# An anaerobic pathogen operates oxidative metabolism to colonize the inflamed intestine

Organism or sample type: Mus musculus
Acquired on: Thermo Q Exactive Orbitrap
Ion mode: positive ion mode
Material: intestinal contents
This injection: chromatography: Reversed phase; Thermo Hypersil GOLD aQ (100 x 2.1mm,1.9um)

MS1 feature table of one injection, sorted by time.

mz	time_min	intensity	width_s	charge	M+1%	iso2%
98.5123	3.22	9.6e5	20	-	-	-
118.0862	3.25	2.1e6	3	-	-	-
271.1289	3.26	1.0e6	5	-	-	-
203.1392	3.27	1.2e6	1	-	-	-
250.0323	3.27	7.7e5	4	1	11	-
201.1711	3.27	1.3e6	1	-	-	-
258.2178	3.28	1.1e6	3	1	14	-
260.1606	3.28	3.5e6	4	1	13	-
331.1976	3.28	2.8e6	4	1	15	-
246.1450	3.28	2.7e6	4	1	11	-
98.5123	3.29	8.6e5	3	-	-	-
201.1711	3.29	2.3e6	1	1	10	-
249.1269	3.30	1.4e6	4	1	12	5
398.1416	3.30	3.1e6	3	1	14	9
425.2395	3.30	2.4e6	4	-	-	-
201.1712	3.31	2.1e6	2	1	10	-
267.1470	3.31	1.5e6	3	-	-	-
302.1767	3.31	1.4e6	3	2	25	-
486.2467	3.31	8.9e5	4	3	70	-
204.1426	3.32	1.4e6	4	1	5	-
281.1497	3.33	1.6e6	4	1	15	-
439.6769	3.34	1.6e6	4	2	41	-
294.1814	3.37	2.5e6	4	1	15	-
363.1412	3.37	2.3e6	3	1	16	1
281.1068	3.37	8.2e5	3	1	14	5
118.0862	3.37	2.0e6	3	-	-	-
212.1494	3.39	8.0e5	3	1	9	-
195.1229	3.40	5.1e6	3	1	8	1
242.1000	3.40	2.3e6	2	1	12	-
98.5123	3.40	9.8e5	3	-	-	-
221.1215	3.41	1.8e6	4	1	10	-
196.0971	3.41	1.4e6	2	-	-	-
242.1000	3.42	2.3e6	2	-	-	-
367.2051	3.42	2.3e6	4	1	19	6
461.2107	3.42	1.6e6	3	-	-	-
98.5123	3.42	8.4e5	2	-	-	-
580.7865	3.43	8.0e5	3	2	53	-
318.2024	3.44	7.7e5	3	1	16	-
208.0606	3.45	9.7e5	4	1	12	-
98.5123	3.46	8.3e5	2	-	-	-
282.1529	3.49	1.1e6	4	1	4	-
281.1496	3.51	7.0e6	4	-	-	-
98.5123	3.52	8.7e5	5	-	-	-
189.1235	3.55	7.5e6	4	1	9	-
219.1341	3.56	5.5e6	4	1	9	-
229.6581	3.56	8.4e5	3	2	29	-
247.1290	3.58	1.1e6	4	1	12	-
304.1867	3.58	8.5e5	3	1	15	-
261.1446	3.58	3.1e6	4	1	12	-
259.1710	3.59	8.4e5	3	2	31	-
118.0862	3.61	1.9e6	2	-	-	-
98.5123	3.61	8.7e5	12	-	-	-
246.1450	3.63	3.5e6	4	-	-	-
301.5151	3.64	9.1e5	3	3	38	-
196.0971	3.64	1.7e6	3	1	11	-
451.7690	3.64	8.3e5	3	2	51	-
284.1242	3.65	1.2e6	3	1	12	-
187.1443	3.65	2.4e6	3	2	21	-
118.0862	3.65	1.9e6	3	-	-	-
290.1712	3.65	1.5e6	3	1	12	-
373.2810	3.65	8.8e5	3	1	21	-
189.0694	3.68	8.3e5	2	1	8	-
294.1794	3.68	1.9e6	3	2	25	-
217.0644	3.68	1.4e6	4	1	9	5
340.1253	3.68	7.7e5	3	1	13	-
189.0694	3.69	7.9e5	2	-	-	-
237.1235	3.69	2.9e6	3	1	12	-
228.0690	3.70	4.3e6	3	1	11	5
260.1607	3.71	2.9e6	3	1	12	-
279.1341	3.72	1.3e6	4	1	15	-
237.1600	3.74	1.6e6	3	1	15	-
223.1079	3.75	1.2e6	3	1	12	-
295.1654	3.78	1.1e6	3	1	18	-
238.0936	3.78	2.8e6	3	1	9	-
274.1762	3.78	1.7e6	3	1	13	-
307.1653	3.79	2.7e6	3	1	17	-
249.1269	3.82	2.3e6	3	1	11	-
220.1182	3.83	1.2e6	3	1	10	-
203.1393	3.84	3.3e6	1	-	-	-
307.1402	3.85	2.0e6	3	1	14	-
523.2914	3.86	6.6e6	2	2	53	-
349.1966	3.86	5.2e6	2	3	55	-
332.1816	3.87	9.1e5	3	1	14	-
146.0602	3.88	1.5e6	1	-	-	-
118.0862	3.89	2.2e6	4	-	-	-
315.1663	3.89	1.0e6	3	1	17	-
229.1549	3.90	7.8e6	3	1	11	1
233.1497	3.90	5.1e6	3	1	11	1
338.1710	3.90	1.4e6	3	1	21	-
300.1919	3.91	9.7e5	4	-	-	-
222.1126	3.91	9.3e5	4	1	13	-
295.1654	3.91	1.7e6	3	1	17	-
230.0426	3.93	1.1e6	4	-	-	-
146.0602	3.93	5.8e6	4	1	10	7
208.0606	3.93	2.4e6	4	1	13	-
218.1025	3.93	6.7e6	4	1	9	1
265.6686	3.93	2.1e6	3	2	27	-
216.1021	3.93	1.8e6	3	1	14	4
189.1235	3.95	7.4e6	4	1	10	-
315.1663	3.99	1.6e6	3	1	14	-
247.1290	4.01	2.9e6	3	1	12	-
295.1766	4.01	9.6e5	3	1	17	-
118.0862	4.02	1.8e6	1	-	-	-
118.0862	4.03	1.8e6	2	-	-	-
354.1516	4.03	1.3e6	3	1	13	8
666.2784	4.06	8.7e5	3	2	74	-
409.1466	4.06	9.2e5	3	1	15	-
118.0862	4.07	2.0e6	1	-	-	-
243.1341	4.07	1.1e6	3	-	-	-
261.1446	4.08	5.8e6	3	1	12	1
118.0862	4.09	1.9e6	2	-	-	-
102.0915	4.09	1.1e6	4	-	-	-
255.1340	4.09	1.1e6	3	1	13	-
368.2293	4.09	2.3e6	3	1	19	-
364.2230	4.10	1.1e6	3	1	19	-
118.0862	4.11	1.9e6	2	-	-	-
258.1688	4.11	8.3e5	2	2	26	-
299.1239	4.12	8.6e5	3	-	-	-
304.1504	4.13	1.4e6	3	1	12	-
420.7688	4.14	1.5e6	3	2	42	-
280.8484	4.14	1.1e6	3	3	43	-
430.1757	4.14	9.2e5	3	1	19	-
118.0862	4.15	1.8e6	2	-	-	-
345.1307	4.16	3.7e6	3	1	17	1
513.3398	4.16	2.7e6	4	-	-	-
257.1735	4.17	2.8e6	4	2	28	-
98.5123	4.17	8.1e5	6	-	-	-
397.2139	4.20	1.3e6	3	2	37	-
265.1451	4.20	8.4e5	2	3	33	-
364.2230	4.21	1.5e6	3	1	18	2
247.1290	4.25	1.0e6	3	1	13	-
222.0875	4.26	1.5e6	3	1	11	-
308.1969	4.28	2.6e6	3	1	18	-
406.2086	4.28	9.0e5	3	1	22	-
279.1558	4.28	8.3e5	3	2	24	-
325.1395	4.29	1.3e6	3	1	16	-
296.1354	4.29	9.6e5	3	1	10	-
98.5123	4.29	7.7e5	10	-	-	-
102.0915	4.29	1.3e6	2	-	-	-
341.1344	4.31	1.0e6	3	1	15	-
102.0915	4.31	1.7e6	3	1	6	-
204.1365	4.31	1.4e6	3	2	22	-
118.0862	4.33	1.8e6	9	-	-	-
387.7032	4.34	1.2e6	4	2	36	-
471.2273	4.35	1.2e6	2	1	21	-
206.0450	4.37	1.1e6	3	1	10	-
118.0862	4.38	1.8e6	2	-	-	-
345.2133	4.39	1.1e6	3	1	17	-
204.0657	4.40	9.6e5	3	1	12	-
118.0862	4.42	1.8e6	3	-	-	-
253.1184	4.45	2.6e6	3	1	12	-
318.6895	4.45	1.0e6	2	2	33	-
317.1820	4.47	1.3e6	3	1	15	-
262.8411	4.47	8.7e5	2	3	36	-
229.1548	4.48	4.1e6	4	1	12	1
407.1925	4.48	1.0e6	2	1	22	-
118.0862	4.49	1.9e6	6	-	-	-
331.1975	4.49	9.7e5	3	1	17	-
267.1704	4.50	2.4e6	3	1	15	-
344.1452	4.50	7.7e5	4	1	17	-
337.1982	4.50	1.6e6	3	1	16	-
208.1161	4.52	1.4e6	1	-	-	-
293.1608	4.53	1.1e6	3	1	14	-
280.1292	4.53	1.7e6	3	1	14	-
85.0846	4.53	1.6e6	1	-	-	-
209.1223	4.54	7.9e5	3	1	17	-
397.2190	4.55	8.1e5	2	3	55	-
218.1395	4.55	8.0e5	3	2	26	-
372.7218	4.55	7.9e5	2	2	30	-
205.0974	4.55	7.5e6	1	-	-	-
260.0667	4.56	1.3e6	2	1	13	-
191.0895	4.56	7.0e6	3	1	4	1
304.1867	4.56	1.7e6	3	1	15	-
682.2644	4.56	1.0e6	3	2	69	-
192.0929	4.56	8.0e5	3	1	6	-
188.0707	4.58	6.9e6	3	1	12	-
206.1007	4.58	2.3e6	3	1	6	-
118.0862	4.58	2.0e6	3	-	-	-
265.6685	4.58	1.4e6	2	2	22	-
256.1755	4.59	7.9e5	3	1	15	-
239.1490	4.59	8.1e5	3	1	13	-
384.1765	4.59	8.1e5	3	-	-	-
302.2075	4.60	1.5e6	3	1	17	-
295.1654	4.63	1.6e6	3	1	18	-
294.1449	4.63	1.1e6	3	1	13	-
375.1875	4.63	8.7e5	3	1	16	-
509.2763	4.64	3.1e6	3	1	29	-
118.0862	4.64	1.8e6	2	-	-	-
118.0862	4.66	1.8e6	2	-	-	-
346.1973	4.67	9.0e5	3	1	18	-
366.1773	4.67	8.6e5	3	1	19	-
467.2503	4.68	8.2e5	3	1	25	-
223.1079	4.68	3.1e6	2	1	13	-
223.1079	4.70	3.3e6	2	1	12	-
394.7112	4.71	1.4e6	2	2	36	-
118.0862	4.71	1.8e6	3	-	-	-
243.6737	4.71	7.6e5	2	2	22	-
225.1235	4.72	1.1e6	3	1	13	-
248.0919	4.72	2.6e6	3	1	13	-
325.1507	4.72	8.0e5	3	1	16	11
